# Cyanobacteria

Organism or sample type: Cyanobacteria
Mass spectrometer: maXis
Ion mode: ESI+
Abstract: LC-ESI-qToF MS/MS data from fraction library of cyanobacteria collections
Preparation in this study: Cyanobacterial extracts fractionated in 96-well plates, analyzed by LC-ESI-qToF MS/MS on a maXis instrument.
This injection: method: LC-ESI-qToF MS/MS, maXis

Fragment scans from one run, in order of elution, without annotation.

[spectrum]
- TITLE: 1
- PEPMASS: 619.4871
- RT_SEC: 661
Product m/z	rel_int
44.9373	8
117.0705	6
125.0916	6
131.0784	6
136.1163	6
175.1060	5
203.1734	7
226.9534	6
249.1641	6
264.1908	7
265.1330	6
299.2024	14
300.1980	6
300.3256	6
301.2122	20
302.2382	6
303.2230	12
320.8600	6
322.2877	6
338.1021	6
341.2444	100
342.2466	33
343.2586	14
344.2710	9
359.2471	13
359.9445	6
381.2338	6
389.2065	6
461.3127	6
519.4476	9
522.6050	7
549.4771	8
616.5026	26
616.5911	7
617.4191	7
617.4756	14

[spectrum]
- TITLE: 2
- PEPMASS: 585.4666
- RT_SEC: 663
Product m/z	rel_int
159.1173	32
226.9531	32
243.9456	27
249.1487	28
271.2736	25
301.2142	33
311.1691	26
328.1847	25
331.2820	26
332.2465	46
337.0669	25
357.2300	26
359.2491	51
360.2728	65
361.2784	28
362.9282	26
379.9211	46
420.1722	41
442.3851	26
446.3457	26
471.3380	25
494.7358	30
511.3698	32
512.3615	39
516.3943	34
517.4408	30
529.3894	98
530.3821	31
531.4045	36
541.4464	25
560.4150	25
580.3499	26
582.4016	53
582.6159	29
583.4296	100
583.8994	27

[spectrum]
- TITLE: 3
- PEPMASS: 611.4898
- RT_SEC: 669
Product m/z	rel_int
95.0995	32
165.1203	34
216.9159	34
219.1465	31
226.9555	39
244.1001	31
247.1257	30
252.8782	34
261.1581	34
271.9818	30
282.2691	30
282.3114	37
283.2631	34
295.1872	31
303.2363	33
315.2053	33
326.9344	32
333.2051	100
336.9344	31
355.2280	36
356.2528	37
357.2318	31
359.2558	53
368.9601	37
384.2468	31
385.2619	31
431.3112	31
447.8897	37
475.4586	33
522.3174	34
542.4445	34
590.4812	32
608.4750	32
608.6636	37
609.4891	91
609.6775	31

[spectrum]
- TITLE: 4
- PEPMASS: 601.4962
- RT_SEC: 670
Product m/z	rel_int
113.0571	4
135.1222	3
189.1598	3
190.9158	4
226.9533	13
227.9531	3
235.0838	4
249.1472	6
279.1932	47
280.1942	8
309.2772	5
322.2096	3
325.2248	3
341.2411	5
343.2571	5
357.2441	9
362.9313	8
375.2432	3
378.2712	3
409.3533	3
413.7381	3
420.7889	3
441.1020	3
463.0079	3
488.5500	3
517.3821	3
531.5251	4
533.4254	3
534.4153	3
564.3954	5
598.4047	5
598.5061	3
598.5961	4
599.3643	6
599.4683	100
599.8817	3

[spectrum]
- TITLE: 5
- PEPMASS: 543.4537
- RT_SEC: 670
Product m/z	rel_int
113.1291	40
166.0609	39
215.1235	44
226.9528	46
227.1027	37
230.1487	41
245.1282	37
251.1887	53
262.1120	32
262.1509	84
273.1822	46
290.2169	32
310.8997	39
313.2074	51
381.2306	39
408.0978	40
409.2164	44
416.2763	44
417.3409	37
420.3470	48
466.5307	33
475.4551	63
478.9371	32
497.4368	51
498.9117	32
502.3808	38
535.8656	43
540.3070	43
540.4526	100
540.7466	46
541.4109	69
541.4509	98

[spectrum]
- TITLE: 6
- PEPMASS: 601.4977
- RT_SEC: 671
Product m/z	rel_int
98.1064	4
109.0999	3
123.0366	4
158.9641	6
173.1521	4
184.8890	3
195.1352	3
226.9494	13
255.2931	3
279.1937	25
280.1944	7
281.1956	3
283.2202	4
289.1703	5
290.1786	3
294.9418	3
303.1858	4
309.2753	7
320.2900	3
326.9027	3
327.9111	4
341.2416	7
342.2650	3
343.2588	4
357.2354	12
362.9254	7
362.9604	3
411.4534	3
498.8887	4
514.3210	4
534.1984	4
558.4573	3
598.2851	3
598.4964	5
598.8985	5
599.4634	100

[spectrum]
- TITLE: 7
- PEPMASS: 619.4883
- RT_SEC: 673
Product m/z	rel_int
301.2128	11
302.2151	3
341.2441	100
342.2480	17
343.2568	5
617.5078	2

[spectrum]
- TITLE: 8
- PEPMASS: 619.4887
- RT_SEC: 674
Product m/z	rel_int
301.2125	12
341.2443	100
342.2472	17
343.2549	6
616.4974	2

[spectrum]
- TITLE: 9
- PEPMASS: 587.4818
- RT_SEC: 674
Product m/z	rel_int
137.1338	14
139.8472	16
145.1020	13
149.0540	18
165.1312	16
179.0625	23
185.8858	14
226.9528	29
239.1992	14
249.1447	16
249.2263	14
261.1465	16
261.1783	48
276.2887	13
277.1819	22
292.2008	19
303.1183	18
309.2054	16
309.2407	14
317.2049	15
357.2263	16
359.2547	18
360.2611	16
361.2589	22
389.2597	14
437.3100	14
504.4106	16
508.2801	14
515.4803	13
529.3819	16
530.4002	14
549.3713	20
571.4699	17
574.0563	16
584.4726	17
585.4454	100

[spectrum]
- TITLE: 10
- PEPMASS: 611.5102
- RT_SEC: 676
Product m/z	rel_int
55.9512	17
135.1195	20
149.1345	23
151.1529	19
195.0932	19
210.8503	20
211.1596	19
214.1578	26
215.0938	20
216.1576	19
221.0690	18
233.1557	18
259.2142	20
260.2008	19
277.2072	24
279.1884	36
282.3129	29
283.3177	19
293.2021	24
301.1779	24
313.1912	18
319.2599	46
327.2263	20
333.2028	100
334.1953	43
336.9296	19
355.0779	21
355.2529	18
356.2307	20
359.2572	35
383.2516	27
432.1470	22
483.1308	19
551.4099	19
607.4569	18
609.4838	49

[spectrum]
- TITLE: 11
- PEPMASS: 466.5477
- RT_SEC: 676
Product m/z	rel_int
158.9617	62
240.1147	53
242.2812	49
252.8848	50
255.2801	59
255.8210	69
270.2485	58
270.3042	49
294.2855	54
299.8151	50
303.2613	42
314.1888	72
339.1899	51
341.2050	53
360.3710	73
361.1876	51
367.0629	72
368.8611	53
396.3101	51
397.2219	62
399.2445	64
421.2281	76
422.2392	100
448.2526	57
454.7824	51
463.4185	53
464.5249	64
464.8286	51
464.9145	50

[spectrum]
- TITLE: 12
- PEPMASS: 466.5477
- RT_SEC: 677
Product m/z	rel_int
208.0078	49
214.2493	47
251.1349	49
285.1362	52
288.1081	52
296.3210	48
300.1914	51
304.0105	61
321.2383	48
352.8136	45
367.2199	47
384.1504	47
387.8731	52
421.2340	99
423.3349	47
429.3224	45
450.5275	60
464.2546	100
464.2932	47
464.4262	53
464.5134	58

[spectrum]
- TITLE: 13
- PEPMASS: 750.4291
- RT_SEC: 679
Product m/z	rel_int
107.0811	7
108.9469	6
133.0981	6
155.0512	7
158.9691	11
165.0897	6
228.1500	6
307.1794	7
309.1500	5
318.1380	6
318.2090	6
319.1880	6
341.2485	9
366.2090	6
375.2567	6
441.2218	6
494.5585	10
495.5637	7
508.3209	6
606.8533	6
654.9670	7
683.5834	6
693.3494	6
696.3500	8
709.3770	100
710.3819	40
711.3790	33
712.3869	13
713.3970	9
746.7469	7
746.8369	15
747.5786	10
747.7806	7
747.8505	8
748.4674	7
748.5529	10

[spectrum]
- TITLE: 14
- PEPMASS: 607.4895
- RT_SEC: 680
Product m/z	rel_int
137.1350	17
149.0388	16
149.1287	15
155.1082	14
158.9666	17
193.1137	16
194.1241	15
214.9565	15
221.1843	16
227.1470	16
235.1351	17
236.1984	16
252.8720	14
269.1860	16
282.3110	15
283.3214	21
284.2791	16
285.1389	19
332.1656	15
332.1917	15
333.2043	100
340.8225	17
383.2559	16
469.3736	16
472.8051	16
476.4126	15
521.5810	17
539.4683	17
543.4697	16
564.4438	21
584.6776	20
588.5775	16
592.4951	15
603.3893	16
604.4918	15
605.4632	39

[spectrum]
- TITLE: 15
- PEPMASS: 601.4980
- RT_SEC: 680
Product m/z	rel_int
90.9746	6
158.9634	9
175.1053	9
195.0994	8
212.0809	7
226.9509	25
235.0932	13
248.1571	6
249.1410	7
250.1489	7
278.2253	6
279.1920	95
280.1988	18
304.1184	6
319.1837	7
334.2601	7
345.2768	12
359.2545	6
362.9283	13
365.2663	7
374.1484	8
409.1561	7
430.9196	11
437.1899	8
473.5643	7
486.9545	8
490.3510	7
506.7622	7
533.4728	11
565.8954	7
598.4323	9
598.4832	22
599.4655	100
599.5781	7
599.8607	8
599.9424	7

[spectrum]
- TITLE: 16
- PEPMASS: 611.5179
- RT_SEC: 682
Product m/z	rel_int
149.0446	4
149.1394	4
158.0680	4
169.0680	4
175.1122	4
207.1742	4
213.1525	3
223.1407	3
226.9625	4
233.1966	4
251.1233	4
264.2277	4
282.3156	5
315.1949	4
317.2160	4
320.2618	4
331.1913	7
333.2042	100
334.2082	25
335.2136	6
341.2437	3
355.0781	5
359.2524	7
360.2538	6
362.2989	4
371.2562	4
371.3329	4
484.4031	4
499.0645	4
507.4450	4
527.2863	4
571.4741	4
606.6758	4
608.3536	4
609.4362	4
609.4866	13

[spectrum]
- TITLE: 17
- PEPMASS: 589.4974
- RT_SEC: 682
Product m/z	rel_int
119.0759	5
145.1031	6
146.1069	6
158.9676	5
204.0889	5
207.1771	5
218.2091	5
233.1875	5
239.1794	7
268.7993	5
313.2222	5
315.1792	5
316.2272	5
317.2461	5
339.2320	10
341.2462	5
347.2193	16
348.2162	9
359.2509	7
361.2313	5
361.2660	8
386.1870	8
388.8458	6
452.3731	5
455.2520	5
458.5491	6
479.8669	5
503.4670	5
517.4109	5
518.2171	5
569.5440	5
570.4885	5
571.4716	6
586.4464	8
587.0853	5
587.4661	100

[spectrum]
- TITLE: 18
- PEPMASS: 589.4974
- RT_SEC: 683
Product m/z	rel_int
105.0725	4
124.0588	4
132.0877	4
141.1239	4
145.0666	5
173.1287	4
203.0687	4
224.1519	4
249.1467	4
269.0725	4
275.1991	8
279.1934	4
300.1984	4
307.3547	5
331.1909	5
335.2588	6
339.2289	12
346.2166	4
347.2193	12
348.2216	6
359.2561	7
361.2768	5
365.2447	10
417.2838	5
455.0805	4
477.3962	4
511.4548	5
520.2878	4
549.3658	6
550.3718	7
583.7460	4
586.3841	4
586.4348	6
586.4975	5
587.2616	7
587.4644	100

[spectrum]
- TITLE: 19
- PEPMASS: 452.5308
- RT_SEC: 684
Product m/z	rel_int
159.0800	44
165.1439	54
168.0854	52
182.8919	51
184.8865	59
187.0724	100
199.1005	46
209.1033	34
213.0914	95
217.0427	52
228.1145	47
335.2394	67
338.3770	49
371.1398	46
433.3486	44
449.3751	61
450.3165	58
450.3649	77
450.4305	44

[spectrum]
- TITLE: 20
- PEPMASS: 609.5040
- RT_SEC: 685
Product m/z	rel_int
125.1269	5
146.0914	7
155.1081	7
165.0819	7
185.1321	9
190.0387	6
193.0799	6
193.1131	8
194.1239	6
251.1261	8
265.2199	6
273.1778	8
282.3113	6
283.3166	6
285.0949	5
319.2590	6
329.2448	7
331.2343	6
333.2032	100
334.2029	14
336.8398	5
338.2916	7
347.9691	7
359.2542	19
369.3232	6
385.2784	7
386.1920	6
404.7938	6
451.5235	7
472.8958	9
506.9347	5
520.5725	6
589.4802	7
591.4824	6
607.4648	31
607.6653	8

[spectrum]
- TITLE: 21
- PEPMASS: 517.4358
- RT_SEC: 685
Product m/z	rel_int
128.0582	30
137.0836	23
165.1586	20
181.9370	24
226.9518	22
242.9259	23
243.9349	21
264.8602	22
268.2950	24
270.0616	21
270.2923	21
270.3151	23
303.1425	19
317.2544	19
320.1609	18
330.2317	19
381.3106	23
447.5357	20
452.0608	21
457.3659	21
478.3646	21
488.1081	22
498.4473	18
498.4873	21
514.2744	19
514.5371	19
515.3566	100
515.4388	28
515.5240	18
515.7875	19

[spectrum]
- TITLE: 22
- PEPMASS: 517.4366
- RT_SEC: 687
Product m/z	rel_int
113.1247	18
116.0520	23
169.1423	18
177.1293	17
180.0845	23
244.9254	19
249.1610	22
265.9244	22
270.3215	19
311.0150	17
330.8479	14
335.3156	21
362.9254	16
379.8323	17
390.2676	17
418.1946	21
421.3508	17
429.2355	25
440.2700	21
475.4148	17
514.4158	26
514.5490	12
515.3605	100
515.4164	31
515.5541	13

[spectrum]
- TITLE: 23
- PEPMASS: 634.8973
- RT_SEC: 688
Product m/z	rel_int
107.9711	19
148.1102	17
158.9636	56
180.1116	14
191.1181	21
203.1796	13
209.1234	13
213.1171	14
221.1438	13
226.9519	100
231.1399	13
233.1118	27
265.2245	14
294.9334	20
304.1638	16
323.1932	13
326.8855	14
329.1710	16
333.3222	14
335.2585	13
338.2531	14
344.3014	13
357.1905	13
362.9256	62
363.9253	28
381.2698	14
430.9132	85
482.5465	23
496.9536	13
498.9009	27
563.8760	14
575.4191	13
592.5461	16
631.4915	33
632.4361	23
632.5531	15

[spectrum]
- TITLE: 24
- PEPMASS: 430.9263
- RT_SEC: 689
Product m/z	rel_int
127.9731	6
156.0619	7
158.9622	8
205.1158	6
218.0642	8
219.1383	7
226.8327	7
226.9506	100
227.9538	14
228.9536	7
234.1022	5
242.0930	6
263.7578	6
297.2365	6
320.8639	6
362.9278	12
390.3740	6
397.0640	7
415.2492	6
429.2688	6
429.3143	4
429.3779	4

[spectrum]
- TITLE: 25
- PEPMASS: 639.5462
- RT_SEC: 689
Product m/z	rel_int
135.1151	8
149.0975	9
156.0420	12
192.0963	9
200.9498	8
213.1865	8
233.1108	22
234.1149	8
247.1213	8
272.1751	19
273.1458	13
283.2773	8
300.9889	8
301.2014	9
313.1773	8
315.2110	8
317.2105	8
321.2312	9
329.2498	8
339.2819	9
357.2388	11
359.1891	13
359.2221	9
359.2526	11
383.2531	8
412.2898	8
452.3586	8
467.1883	8
532.6679	8
569.4484	10
573.4890	9
600.4879	8
636.4889	8
636.5569	13
636.5941	8
637.4799	100

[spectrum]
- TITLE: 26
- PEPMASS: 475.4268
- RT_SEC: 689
Product m/z	rel_int
175.0325	50
207.1590	57
222.1479	48
242.9268	43
254.2481	43
261.2425	55
268.9712	50
321.2455	46
404.8272	66
409.1597	68
411.9988	48
432.3837	51
446.1994	43
455.7642	59
472.3130	52
472.3921	43
472.4982	87
473.2997	44
473.4866	100

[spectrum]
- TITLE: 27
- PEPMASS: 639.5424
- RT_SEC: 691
Product m/z	rel_int
90.9726	9
135.0781	9
158.9595	17
164.1376	8
173.1391	9
184.8837	9
192.1083	15
226.9495	9
229.0865	9
232.1422	12
233.1146	11
255.2297	9
265.1754	9
268.2927	9
293.2456	12
301.1960	8
301.2234	9
306.2530	10
311.3102	11
319.2011	8
355.2199	8
359.2515	12
370.2315	9
431.2628	9
431.9037	8
443.3700	9
478.9019	8
498.2624	8
498.4002	10
601.4678	10
636.3883	12
636.4990	12
636.6427	9
637.4807	100
637.5587	10
637.8049	9

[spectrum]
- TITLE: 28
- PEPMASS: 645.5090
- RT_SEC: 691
Product m/z	rel_int
137.0888	34
149.1339	45
177.1244	29
207.0993	43
226.9597	37
231.1728	28
235.0503	29
236.1011	28
249.1436	50
252.8790	26
287.1664	28
304.2882	26
307.2151	26
319.2560	28
331.2608	38
337.2728	26
341.2447	36
344.2639	26
362.2823	31
364.3232	30
366.3065	26
373.2250	40
374.3059	27
419.3027	27
442.8625	26
464.3405	26
493.5510	30
574.4764	31
577.4851	27
598.4753	28
603.4520	31
641.5033	32
642.5124	100
643.3893	26
643.4649	65
643.5110	42

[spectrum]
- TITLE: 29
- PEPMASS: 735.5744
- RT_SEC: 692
Product m/z	rel_int
177.0901	10
177.1607	10
193.0827	12
217.0830	9
217.1199	17
218.1284	20
219.0991	30
226.9497	37
258.1578	39
259.1288	100
286.2320	9
295.9434	11
298.1822	18
299.1087	9
299.1610	79
300.1671	31
313.1732	10
327.1935	14
339.1917	13
362.9272	13
379.2174	12
407.2559	11
408.2544	18
409.2913	15
430.9119	17
431.9149	18
453.2636	10
480.5613	10
494.5657	13
499.4114	11
539.4234	10
689.5450	57
690.5495	34
691.5494	16
733.4769	10
733.5927	15

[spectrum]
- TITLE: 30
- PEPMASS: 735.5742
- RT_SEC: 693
Product m/z	rel_int
154.0761	10
158.9650	14
161.0131	10
177.0917	11
178.0935	13
185.1375	11
217.1219	23
218.1234	18
219.0949	45
222.1323	12
226.9495	32
250.1320	12
258.1561	49
259.1284	58
294.9443	11
298.1730	10
299.1594	93
300.1632	24
339.1945	22
351.3051	11
379.2234	38
407.2558	24
408.2658	22
409.2705	22
410.2752	11
426.2596	20
430.9155	12
453.2506	11
473.8394	14
494.5645	16
498.8917	14
535.3171	14
689.5463	100
690.5496	46
691.5495	13
733.5691	23

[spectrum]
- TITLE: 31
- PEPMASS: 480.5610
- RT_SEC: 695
Product m/z	rel_int
88.9151	33
154.9796	43
160.1056	51
228.2315	52
242.2817	36
256.2609	100
256.3009	29
257.2617	40
284.2896	37
284.3165	41
312.3115	39
315.2235	37
326.3379	35
327.7056	49
347.1759	40
361.7479	52
371.1930	49
388.1353	40
394.3397	40
406.3821	42
408.7487	41
430.2999	34
443.2734	37
461.3555	34
477.3959	40
478.1133	41
478.1917	36
478.3866	34
478.4810	31
478.5138	39

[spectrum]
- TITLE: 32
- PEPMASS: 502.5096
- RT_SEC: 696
Product m/z	rel_int
121.0992	42
158.9655	33
159.9670	31
184.8825	35
226.9577	35
227.9535	30
228.9565	39
234.8881	39
245.1026	38
252.2238	31
253.8733	31
261.1166	42
277.2162	38
321.8695	35
430.9025	33
439.1332	32
442.2428	38
459.4248	39
460.4548	33
461.4577	44
464.3567	42
499.2483	48
499.3844	47
500.3936	58
500.4727	21
500.5224	100

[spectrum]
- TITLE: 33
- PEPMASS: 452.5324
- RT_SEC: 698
Product m/z	rel_int
187.0381	57
187.0681	60
214.2507	68
223.1332	64
226.2508	60
227.2578	62
228.2608	76
240.2563	60
254.2790	59
269.8692	59
325.0369	70
352.8125	60
413.2597	44
428.6945	65
450.3593	100
451.0036	59

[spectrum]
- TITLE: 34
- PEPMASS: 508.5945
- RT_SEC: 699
Product m/z	rel_int
93.0706	70
121.9702	69
197.1333	64
222.1355	60
228.2329	58
228.9563	73
241.1550	64
256.2725	57
256.2965	54
257.3032	70
258.3162	57
270.2843	61
284.2981	97
284.3376	78
298.3039	64
308.8035	67
334.2407	55
391.3173	57
393.0082	79
408.4745	57
421.2397	60
439.3299	70
453.0307	64
456.7535	61
467.7895	82
469.8235	73
475.7090	64
483.5680	76
487.8051	55
493.3861	67
504.4645	63
505.4344	100
506.2050	58
506.3393	69
506.4279	55
506.5662	84

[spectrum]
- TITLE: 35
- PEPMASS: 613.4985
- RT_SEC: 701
Product m/z	rel_int
159.1246	11
160.1103	12
172.0899	12
173.0390	11
199.1728	18
211.1478	13
242.9322	24
248.1765	19
253.2042	13
257.2136	11
279.1901	11
280.2363	11
287.1553	11
289.1769	100
301.2120	11
309.0517	11
329.2082	97
330.2127	24
331.2202	19
333.2051	21
335.2564	11
336.2202	12
341.2743	11
348.1883	11
357.2383	11
359.2536	31
360.2700	18
361.1606	11
375.2457	10
503.9011	11
504.9784	11
610.4865	14
610.5393	13
611.4031	25
611.4614	43
611.5040	69

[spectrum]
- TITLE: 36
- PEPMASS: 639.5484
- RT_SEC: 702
Product m/z	rel_int
158.9644	13
193.0786	13
219.1431	8
226.9488	20
232.1379	13
257.1461	9
274.1402	12
279.2393	12
283.8758	8
311.1786	8
321.2767	12
322.2729	17
336.2514	8
337.2655	10
341.2363	13
343.2657	9
357.2277	8
358.2365	8
359.2499	30
360.2551	9
363.2053	8
364.9332	11
365.2969	10
382.2419	13
417.1636	10
431.3805	11
502.4893	8
520.5846	8
569.4532	13
570.4558	12
573.4794	10
584.8300	9
598.4479	10
636.4723	16
637.3912	9
637.4785	100

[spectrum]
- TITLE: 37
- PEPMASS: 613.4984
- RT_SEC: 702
Product m/z	rel_int
91.0481	9
136.1134	10
158.9586	19
163.1438	8
175.0553	8
211.1445	8
259.1576	9
275.1510	8
287.1911	9
288.1985	13
289.1737	50
289.8762	12
290.1825	11
302.1863	9
306.1504	9
329.2062	100
330.2082	13
330.2528	9
331.1758	8
333.1653	15
333.2006	13
333.2336	18
338.8586	10
342.2045	9
342.2501	8
357.2344	11
358.2448	17
359.2515	34
360.2554	22
362.2888	8
390.4310	10
499.2911	8
525.9341	8
547.2469	8
610.4822	17
611.4927	40

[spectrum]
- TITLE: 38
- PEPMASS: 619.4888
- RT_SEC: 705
Product m/z	rel_int
187.1447	10
191.1043	18
194.8044	10
207.1044	18
274.0147	10
276.1902	11
277.2297	12
288.2025	10
289.1775	22
290.1756	21
291.1772	10
293.2109	11
302.2213	18
317.2197	10
329.2076	13
341.2468	100
342.2498	32
343.2507	14
347.2909	11
358.2435	13
361.2749	11
365.2445	97
366.2422	13
367.2463	13
369.3050	10
375.2727	10
421.3040	14
471.4176	11
489.3017	10
518.4048	11
609.9421	12
615.4952	11
616.4985	28
617.4313	20
617.5029	39
617.6393	12

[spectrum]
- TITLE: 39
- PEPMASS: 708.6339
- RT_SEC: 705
Product m/z	rel_int
148.1171	17
192.1129	35
193.0831	48
213.1228	15
231.1326	58
233.1121	29
247.1637	17
253.1548	45
257.1871	22
272.1761	18
273.1461	50
274.1901	17
275.1946	24
311.2868	15
313.1751	94
314.1797	28
314.2271	31
343.2340	18
355.2192	16
358.2390	17
381.2366	28
383.2530	71
384.2583	22
385.2618	25
439.2018	46
495.2666	89
496.2661	40
551.3232	70
552.3295	29
607.3865	15
663.4548	100
663.5315	54
664.4555	62
664.5407	34
665.5469	44
666.5471	29

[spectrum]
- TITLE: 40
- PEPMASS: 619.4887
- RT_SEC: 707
Product m/z	rel_int
58.0441	14
130.0886	18
145.1018	15
158.0991	18
160.1277	21
161.1089	15
167.1029	19
183.1171	15
209.1191	15
217.1589	15
243.1552	15
249.1851	20
253.0993	23
271.1974	14
276.9801	15
289.1761	26
311.2946	19
316.2302	24
330.2076	15
331.2121	25
339.2251	28
341.2434	51
343.2453	18
344.1846	19
365.2428	100
366.2381	20
367.2529	34
385.1673	20
388.2103	17
391.2668	21
613.9523	17
615.4908	24
616.4852	29
616.6251	18
617.3367	16
617.5002	79
